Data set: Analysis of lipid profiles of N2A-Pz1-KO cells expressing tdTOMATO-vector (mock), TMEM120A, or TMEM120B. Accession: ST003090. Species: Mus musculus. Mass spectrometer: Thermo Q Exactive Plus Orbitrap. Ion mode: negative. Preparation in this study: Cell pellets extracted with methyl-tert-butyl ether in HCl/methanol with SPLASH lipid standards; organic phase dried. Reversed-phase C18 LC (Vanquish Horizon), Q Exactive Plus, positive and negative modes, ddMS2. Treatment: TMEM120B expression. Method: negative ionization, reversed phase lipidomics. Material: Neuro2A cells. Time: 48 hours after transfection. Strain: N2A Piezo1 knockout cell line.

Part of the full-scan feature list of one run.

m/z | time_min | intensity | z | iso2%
453.3949 | 11.08 | 5.0e4 | - | -
663.4577 | 11.09 | 3.1e5 | 1 | -
467.2386 | 11.09 | 2.3e5 | - | -
201.0255 | 11.09 | 1.3e5 | - | -
417.2677 | 11.09 | 1.3e5 | - | -
265.0300 | 11.09 | 7.8e4 | - | -
316.2128 | 11.09 | 5.3e4 | - | -
279.3834 | 11.10 | 1.8e5 | 1 | -
238.0374 | 11.10 | 1.2e5 | - | -
426.3079 | 11.10 | 6.4e4 | - | -
606.3771 | 11.11 | 1.9e5 | - | -
337.1913 | 11.11 | 1.8e5 | 1 | 41
387.2630 | 11.11 | 9.7e4 | - | -
270.2520 | 11.11 | 9.0e4 | - | -
766.4899 | 11.11 | 8.5e4 | - | -
688.4632 | 11.11 | 7.9e4 | - | -
418.2313 | 11.11 | 6.0e4 | - | -
456.2597 | 11.11 | 5.9e4 | - | -
794.5206 | 11.11 | 5.0e4 | - | -
638.4406 | 11.11 | 5.0e4 | - | -
607.2448 | 11.11 | 1.6e5 | - | -
410.3274 | 11.11 | 1.2e5 | - | -
468.2420 | 11.11 | 7.9e4 | - | -
375.2741 | 11.11 | 6.7e4 | - | -
299.0057 | 11.11 | 5.8e4 | - | -
635.2907 | 11.11 | 5.8e4 | - | -
424.2548 | 11.11 | 5.6e4 | - | -
492.3620 | 11.11 | 5.4e4 | - | -
261.0243 | 11.11 | 4.9e4 | - | -
315.2093 | 11.12 | 2.3e5 | - | -
505.2543 | 11.12 | 1.3e5 | - | -
313.2205 | 11.12 | 9.1e4 | - | -
411.2626 | 11.12 | 6.6e4 | - | -
437.2220 | 11.12 | 5.9e4 | - | -
445.2449 | 11.12 | 5.6e4 | - | -
413.2494 | 11.12 | 5.6e4 | - | -
472.3462 | 11.12 | 5.5e4 | - | -
453.3004 | 11.12 | 5.5e4 | - | -
217.0030 | 11.13 | 2.6e5 | - | -
441.3220 | 11.13 | 2.1e5 | - | -
423.3841 | 11.13 | 8.7e4 | - | -
511.2261 | 11.13 | 7.4e4 | - | -
279.2829 | 11.13 | 6.7e4 | - | -
649.3892 | 11.13 | 5.4e4 | - | -
225.1496 | 11.13 | 5.0e4 | - | -
692.4134 | 11.13 | 4.8e4 | - | -
291.2328 | 11.14 | 3.3e5 | 1 | -
558.3564 | 11.14 | 1.2e5 | 1 | -
341.3059 | 11.14 | 4.5e4 | - | -
808.5362 | 11.15 | 2.8e5 | 1 | 20
447.3326 | 11.15 | 2.5e5 | - | -
689.2494 | 11.15 | 7.6e4 | - | -
611.4125 | 11.16 | 1.6e5 | 1 | -
372.2610 | 11.16 | 5.8e4 | - | -
457.2562 | 11.16 | 4.6e4 | - | -
607.3806 | 11.17 | 8.2e4 | - | -
587.2576 | 11.17 | 7.3e4 | - | -
429.3220 | 11.17 | 4.8e4 | - | -
608.2482 | 11.17 | 7.2e4 | - | -
447.3072 | 11.17 | 7.0e4 | - | -
422.2929 | 11.17 | 5.3e4 | - | -
395.2740 | 11.17 | 4.7e4 | - | -
639.5742 | 11.17 | 4.6e4 | - | -
373.2574 | 11.18 | 1.3e5 | - | -
461.3481 | 11.18 | 1.2e5 | 1 | -
442.3254 | 11.18 | 6.3e4 | - | -
306.0264 | 11.18 | 5.9e4 | - | -
768.5055 | 11.19 | 6.3e4 | - | -
375.3115 | 11.20 | 6.9e4 | - | -
449.2491 | 11.20 | 5.8e4 | - | -
278.1531 | 11.21 | 5.1e4 | - | -
349.2358 | 11.22 | 1.1e5 | - | -
448.3359 | 11.22 | 7.1e4 | - | -
435.2731 | 11.24 | 3.7e5 | 1 | -
227.0540 | 11.24 | 3.4e5 | - | -
508.3406 | 11.24 | 2.7e5 | 1 | -
434.2766 | 11.24 | 1.9e5 | 1 | 47
226.0577 | 11.24 | 1.7e5 | - | -
431.2391 | 11.24 | 5.2e4 | - | -
652.4194 | 11.24 | 9.5e4 | - | -
441.2030 | 11.24 | 5.9e4 | - | -
636.4245 | 11.25 | 3.1e5 | - | -
206.0070 | 11.25 | 7.0e4 | - | -
265.0483 | 11.25 | 4.6e4 | - | -
367.0385 | 11.26 | 1.4e5 | - | -
493.2545 | 11.26 | 9.0e4 | - | -
698.3639 | 11.26 | 8.4e4 | - | -
449.0417 | 11.26 | 7.8e4 | - | -
391.2662 | 11.26 | 5.6e4 | - | -
927.5393 | 11.26 | 5.5e4 | - | -
411.2515 | 11.27 | 3.6e5 | - | -
469.0291 | 11.27 | 1.5e5 | 1 | -
493.3359 | 11.27 | 5.0e4 | - | -
388.0294 | 11.27 | 4.6e4 | - | -
373.0103 | 11.28 | 1.1e5 | - | -
285.0354 | 11.29 | 1.6e5 | 1 | -
551.0317 | 11.29 | 5.1e4 | - | -
455.0135 | 11.29 | 5.0e4 | - | -
389.2889 | 11.31 | 1.4e5 | - | -
637.4280 | 11.31 | 1.2e5 | - | -
387.2730 | 11.31 | 1.0e5 | - | -
388.2922 | 11.31 | 7.3e4 | - | -
792.5055 | 11.32 | 1.1e5 | - | -
665.2476 | 11.32 | 7.5e4 | - | -
433.3322 | 11.32 | 5.8e4 | - | -
224.0234 | 11.32 | 5.1e4 | - | -
352.2241 | 11.33 | 2.0e5 | - | -
583.2450 | 11.33 | 1.6e5 | - | -
481.2544 | 11.33 | 1.1e5 | - | -
343.2658 | 11.33 | 7.4e4 | - | -
487.2261 | 11.33 | 6.8e4 | - | -
421.1053 | 11.33 | 6.8e4 | - | -
345.2815 | 11.34 | 1.5e5 | - | -
411.2730 | 11.34 | 1.5e5 | - | -
401.2697 | 11.34 | 1.3e5 | - | -
307.0412 | 11.34 | 9.1e4 | - | -
410.2765 | 11.34 | 8.6e4 | - | -
396.2180 | 11.34 | 8.4e4 | - | -
943.3787 | 11.34 | 6.5e4 | - | -
340.2103 | 11.35 | 2.5e5 | - | -
429.3007 | 11.35 | 1.6e5 | - | -
341.2695 | 11.35 | 1.6e5 | - | -
412.2548 | 11.35 | 1.0e5 | - | -
427.0536 | 11.35 | 9.4e4 | - | -
268.2283 | 11.35 | 9.0e4 | - | -
477.1973 | 11.35 | 7.5e4 | - | -
401.3272 | 11.36 | 1.4e5 | - | -
440.3381 | 11.36 | 7.9e4 | - | -
313.1913 | 11.36 | 2.9e5 | - | -
535.4725 | 11.36 | 2.3e5 | - | -
374.2765 | 11.36 | 1.0e5 | - | -
539.5041 | 11.36 | 1.0e5 | - | -
523.4727 | 11.36 | 9.1e4 | - | -
469.2550 | 11.36 | 8.8e4 | - | -
315.1884 | 11.36 | 8.7e4 | - | -
811.6790 | 11.37 | 2.8e5 | 1 | -
219.0301 | 11.37 | 2.2e5 | - | -
320.2493 | 11.37 | 2.0e5 | - | -
365.2670 | 11.37 | 1.7e5 | - | -
894.6870 | 11.37 | 1.2e5 | - | -
488.8944 | 11.37 | 1.2e5 | - | -
706.4676 | 11.37 | 9.9e4 | - | -
255.2785 | 11.38 | 3.7e5 | - | -
491.3587 | 11.38 | 2.4e5 | - | -
413.2219 | 11.38 | 1.9e5 | - | -
305.0486 | 11.38 | 1.6e5 | - | -
363.2520 | 11.38 | 1.4e5 | - | -
780.4699 | 11.38 | 1.3e5 | - | -
359.2646 | 11.39 | 3.1e5 | - | -
333.2453 | 11.39 | 2.3e5 | - | -
255.1208 | 11.39 | 1.8e5 | - | -
234.0259 | 11.39 | 1.7e5 | - | -
484.2129 | 11.39 | 1.1e5 | - | -
474.2712 | 11.40 | 2.1e5 | - | -
502.2451 | 11.40 | 2.0e5 | - | -
475.2675 | 11.40 | 1.5e5 | - | -
341.2249 | 11.40 | 1.3e5 | - | -
395.2276 | 11.41 | 3.2e5 | - | -
306.0448 | 11.41 | 2.1e5 | - | -
536.3621 | 11.41 | 1.9e5 | - | -
975.6871 | 11.41 | 1.4e5 | - | -
535.3425 | 11.41 | 1.3e5 | - | -
486.8976 | 11.41 | 9.8e4 | - | -
433.2562 | 11.42 | 3.7e5 | - | -
893.6828 | 11.42 | 2.5e5 | - | -
561.4885 | 11.42 | 2.3e5 | - | -
430.8705 | 11.42 | 1.7e5 | - | -
277.1805 | 11.42 | 1.7e5 | - | -
583.4708 | 11.42 | 1.3e5 | - | -
293.2065 | 11.43 | 2.4e5 | - | -
429.2678 | 11.43 | 2.0e5 | - | -
216.0382 | 11.43 | 2.8e5 | - | -
583.2449 | 11.44 | 2.3e5 | - | -
395.1944 | 11.44 | 1.9e5 | - | -
318.2494 | 11.44 | 1.8e5 | - | -
307.0414 | 11.44 | 1.2e5 | - | -
432.2598 | 11.45 | 3.3e5 | - | -
323.2201 | 11.45 | 3.0e5 | - | -
779.4664 | 11.45 | 2.7e5 | - | -
428.8734 | 11.45 | 2.3e5 | - | -
359.2972 | 11.45 | 1.5e5 | - | -
614.5448 | 11.46 | 3.2e5 | - | -
258.2397 | 11.46 | 3.1e5 | - | -
393.2676 | 11.46 | 3.0e5 | - | -
617.3631 | 11.46 | 1.7e5 | - | -
488.8945 | 11.46 | 1.6e5 | - | -
393.2773 | 11.47 | 2.5e5 | - | -
255.2791 | 11.47 | 2.4e5 | - | -
375.2729 | 11.47 | 2.3e5 | - | -
256.3676 | 11.47 | 2.1e5 | - | -
255.3455 | 11.47 | 2.0e5 | - | -
288.0304 | 11.47 | 1.9e5 | - | -
233.1547 | 11.47 | 1.3e5 | - | -
661.4384 | 11.48 | 2.0e5 | - | -
235.0222 | 11.48 | 1.7e5 | - | -
417.3029 | 11.48 | 1.5e5 | - | -
764.4742 | 11.48 | 9.6e4 | - | -
399.2514 | 11.49 | 2.8e5 | - | -
698.4657 | 11.49 | 2.5e5 | - | -
255.4928 | 11.49 | 1.3e5 | - | -
894.6863 | 11.49 | 1.1e5 | - | -
403.3043 | 11.49 | 2.0e5 | - | -
374.2765 | 11.49 | 1.1e5 | - | -
449.3481 | 11.50 | 1.2e5 | - | -
584.4741 | 11.50 | 9.8e4 | - | -
401.3383 | 11.51 | 3.8e5 | 1 | -
401.2693 | 11.51 | 1.2e5 | - | -
416.3573 | 11.52 | 1.9e5 | - | -
662.4413 | 11.52 | 1.6e5 | - | -
305.0486 | 11.52 | 1.1e5 | - | -
227.2017 | 11.53 | 3.0e5 | - | -
561.3756 | 11.53 | 2.5e5 | - | -
611.5734 | 11.53 | 1.2e5 | - | -
583.4706 | 11.54 | 1.8e5 | - | -
469.2546 | 11.54 | 1.1e5 | - | -
326.1875 | 11.54 | 8.0e4 | - | -
642.4770 | 11.55 | 2.8e5 | - | -
353.1831 | 11.56 | 3.1e5 | - | -
723.4775 | 11.56 | 2.7e5 | 1 | -
391.3093 | 11.56 | 9.8e4 | - | -
411.2793 | 11.56 | 9.0e4 | - | -
863.7113 | 11.56 | 8.4e4 | - | -
319.2220 | 11.56 | 2.5e5 | - | -
341.2250 | 11.56 | 2.1e5 | - | -
367.2659 | 11.56 | 1.9e5 | - | -
639.5566 | 11.56 | 1.6e5 | - | -
350.3099 | 11.56 | 1.5e5 | - | -
281.1008 | 11.57 | 2.4e5 | - | -
284.2556 | 11.57 | 1.9e5 | - | -
298.2831 | 11.57 | 1.6e5 | - | -
412.2762 | 11.57 | 1.4e5 | - | -
426.8765 | 11.57 | 1.4e5 | - | -
311.4547 | 11.57 | 1.0e5 | - | -
238.0375 | 11.57 | 8.0e4 | - | -
351.1860 | 11.58 | 3.7e5 | - | -
327.2539 | 11.58 | 2.9e5 | 1 | -
281.1960 | 11.58 | 1.8e5 | - | -
528.2607 | 11.58 | 1.6e5 | - | -
401.2363 | 11.58 | 1.2e5 | - | -
369.2619 | 11.58 | 1.1e5 | - | -
269.2122 | 11.58 | 1.1e5 | - | -
379.2253 | 11.59 | 2.4e5 | - | -
457.2763 | 11.59 | 1.1e5 | - | -
282.1001 | 11.59 | 9.0e4 | - | -
385.2353 | 11.59 | 8.3e4 | - | -
655.4212 | 11.60 | 2.1e5 | - | -
461.0146 | 11.60 | 2.0e5 | - | -
835.3078 | 11.60 | 1.8e5 | - | -
570.5482 | 11.60 | 1.7e5 | - | -
533.9997 | 11.60 | 1.4e5 | - | -
587.4930 | 11.60 | 1.4e5 | - | -
478.2936 | 11.60 | 1.4e5 | - | -
345.2814 | 11.60 | 1.2e5 | - | -
610.4895 | 11.60 | 9.8e4 | - | -
252.9981 | 11.60 | 8.6e4 | - | -
366.2258 | 11.61 | 3.1e5 | - | -
307.2550 | 11.61 | 3.1e5 | - | -
370.2954 | 11.61 | 2.6e5 | - | -
465.0088 | 11.61 | 2.6e5 | - | -
359.2605 | 11.61 | 2.4e5 | - | -
412.2760 | 11.61 | 1.5e5 | - | -
385.2572 | 11.61 | 1.4e5 | - | -
439.2375 | 11.61 | 1.2e5 | - | -
327.2902 | 11.61 | 8.1e4 | - | -
217.0030 | 11.62 | 3.2e5 | - | -
287.2857 | 11.62 | 3.2e5 | - | -
749.4951 | 11.62 | 2.6e5 | - | -
419.2832 | 11.62 | 1.7e5 | - | -
945.7159 | 11.62 | 1.1e5 | - | -
889.7270 | 11.62 | 1.1e5 | - | -
335.2590 | 11.62 | 9.0e4 | - | -
463.0116 | 11.62 | 3.3e5 | - | -
401.2886 | 11.62 | 2.8e5 | - | -
496.4368 | 11.62 | 2.4e5 | - | -
294.2517 | 11.62 | 1.7e5 | - | -
1056.5397 | 11.62 | 1.6e5 | - | -
282.4020 | 11.62 | 1.3e5 | - | -
254.1762 | 11.62 | 9.6e4 | - | -
403.2852 | 11.63 | 2.9e5 | - | -
421.2432 | 11.63 | 2.8e5 | - | -
410.2764 | 11.63 | 2.6e5 | - | -
281.2994 | 11.63 | 1.5e5 | - | -
456.2798 | 11.63 | 1.5e5 | - | -
467.0056 | 11.63 | 1.1e5 | - | -
637.5886 | 11.63 | 1.1e5 | 1 | -
429.3695 | 11.64 | 3.8e5 | 1 | -
385.2805 | 11.64 | 3.6e5 | 1 | -
371.3276 | 11.64 | 2.2e5 | - | -
421.2099 | 11.64 | 1.6e5 | - | -
750.4979 | 11.64 | 1.2e5 | - | -
431.2390 | 11.64 | 1.2e5 | - | -
592.5298 | 11.64 | 8.9e4 | - | -
805.4814 | 11.64 | 8.8e4 | - | -
485.4014 | 11.64 | 8.4e4 | - | -
232.0853 | 11.64 | 7.2e4 | - | -
349.2358 | 11.65 | 2.8e5 | - | -
596.4294 | 11.65 | 1.5e5 | - | -
665.5718 | 11.65 | 1.0e5 | - | -
768.5419 | 11.65 | 9.3e4 | - | -
609.4864 | 11.66 | 2.1e5 | - | -
429.3200 | 11.66 | 1.9e5 | - | -
673.6001 | 11.66 | 1.8e5 | - | -
415.2650 | 11.66 | 1.2e5 | - | -
480.3538 | 11.66 | 1.2e5 | - | -
373.2747 | 11.66 | 9.9e4 | - | -
833.2919 | 11.66 | 9.3e4 | - | -
375.2920 | 11.66 | 7.8e4 | - | -
459.2718 | 11.66 | 6.4e4 | - | -
513.2420 | 11.66 | 6.0e4 | - | -
402.3415 | 11.66 | 5.3e4 | - | -
425.2671 | 11.67 | 3.8e5 | - | -
700.6189 | 11.67 | 3.5e5 | - | -
453.3350 | 11.67 | 2.5e5 | 1 | 40
414.2696 | 11.67 | 1.2e5 | - | -
340.2104 | 11.67 | 1.2e5 | - | -
341.2039 | 11.67 | 1.1e5 | - | -
455.3159 | 11.67 | 7.9e4 | - | -
443.3548 | 11.67 | 7.6e4 | - | -
497.4401 | 11.67 | 7.4e4 | - | -
503.2130 | 11.67 | 7.3e4 | - | -
339.2069 | 11.68 | 2.7e5 | - | -
281.1980 | 11.68 | 1.4e5 | - | -
448.2291 | 11.68 | 1.3e5 | - | -
345.2725 | 11.68 | 1.3e5 | - | -
811.5552 | 11.68 | 1.2e5 | - | -
492.3455 | 11.68 | 1.1e5 | - | -
394.3169 | 11.68 | 1.0e5 | - | -
651.6042 | 11.68 | 9.2e4 | - | -
469.2544 | 11.68 | 8.5e4 | - | -
461.2284 | 11.68 | 7.3e4 | - | -
444.3410 | 11.68 | 1.5e5 | - | -
463.3638 | 11.68 | 1.4e5 | - | -
717.4722 | 11.68 | 1.2e5 | - | -
428.3237 | 11.68 | 9.9e4 | - | -
567.5163 | 11.68 | 6.2e4 | - | -
609.2611 | 11.69 | 1.7e5 | 1 | -
435.2589 | 11.69 | 1.2e5 | - | -
831.4968 | 11.69 | 1.1e5 | - | -
281.3787 | 11.69 | 5.9e4 | - | -
347.1507 | 11.69 | 5.2e4 | - | -
429.0506 | 11.70 | 3.1e5 | - | -
281.4004 | 11.70 | 1.5e5 | - | -
333.2709 | 11.70 | 1.2e5 | - | -
539.3949 | 11.70 | 1.1e5 | - | -
712.3793 | 11.70 | 7.2e4 | - | -
229.9694 | 11.70 | 6.4e4 | - | -
422.2135 | 11.70 | 4.6e4 | - | -
413.2671 | 11.71 | 2.5e5 | - | -
630.3751 | 11.71 | 2.0e5 | 1 | -
507.2700 | 11.71 | 1.6e5 | - | -
971.7311 | 11.71 | 9.1e4 | - | -
589.2732 | 11.71 | 8.7e4 | - | -
494.3612 | 11.71 | 7.5e4 | - | -
635.5016 | 11.71 | 6.9e4 | - | -
239.0597 | 11.71 | 6.5e4 | - | -
393.2817 | 11.71 | 6.3e4 | - | -
423.2597 | 11.71 | 4.8e4 | - | -
613.5204 | 11.72 | 9.7e4 | - | -
404.2884 | 11.72 | 5.5e4 | - | -
837.5732 | 11.72 | 5.4e4 | - | -
426.2886 | 11.72 | 5.2e4 | - | -
500.9667 | 11.72 | 4.8e4 | - | -
437.2886 | 11.73 | 2.3e5 | - | -
810.5518 | 11.73 | 2.0e5 | - | -
417.3583 | 11.73 | 8.9e4 | - | -
353.3058 | 11.73 | 8.3e4 | - | -
653.5710 | 11.73 | 7.9e4 | - | -
367.2407 | 11.73 | 5.8e4 | - | -
384.2611 | 11.73 | 5.8e4 | - | -
217.0029 | 11.74 | 2.8e5 | - | -
474.3619 | 11.74 | 2.2e5 | - | -
403.2640 | 11.74 | 1.5e5 | - | -
436.2922 | 11.74 | 1.2e5 | - | -
837.2813 | 11.74 | 8.1e4 | - | -
495.2702 | 11.74 | 7.3e4 | - | -
444.9724 | 11.75 | 5.2e4 | - | -
255.1603 | 11.75 | 5.2e4 | - | -
595.3976 | 11.75 | 7.2e4 | - | -
402.9906 | 11.75 | 4.7e4 | - | -
691.2651 | 11.76 | 4.8e4 | - | -
638.4400 | 11.76 | 4.5e4 | - | -
385.3433 | 11.77 | 6.8e4 | - | -
227.0540 | 11.78 | 3.3e5 | - | -
355.2852 | 11.78 | 9.1e4 | 1 | -
522.4523 | 11.78 | 7.3e4 | - | -
1016.7563 | 11.78 | 5.2e4 | - | -
297.0047 | 11.78 | 4.8e4 | - | -
217.0030 | 11.79 | 3.0e5 | 1 | -
243.1601 | 11.79 | 8.8e4 | - | -
404.2675 | 11.79 | 5.3e4 | - | -
466.0120 | 11.79 | 5.2e4 | - | -
780.5054 | 11.79 | 5.2e4 | - | -
225.1497 | 11.79 | 5.1e4 | - | -
427.0536 | 11.80 | 1.7e5 | 1 | -
395.2277 | 11.80 | 6.2e4 | - | -
427.2520 | 11.80 | 5.8e4 | - | -
495.4414 | 11.81 | 5.2e4 | - | -
319.2640 | 11.81 | 2.9e5 | 1 | -
431.0478 | 11.81 | 2.3e5 | - | -
433.2546 | 11.81 | 1.2e5 | - | -
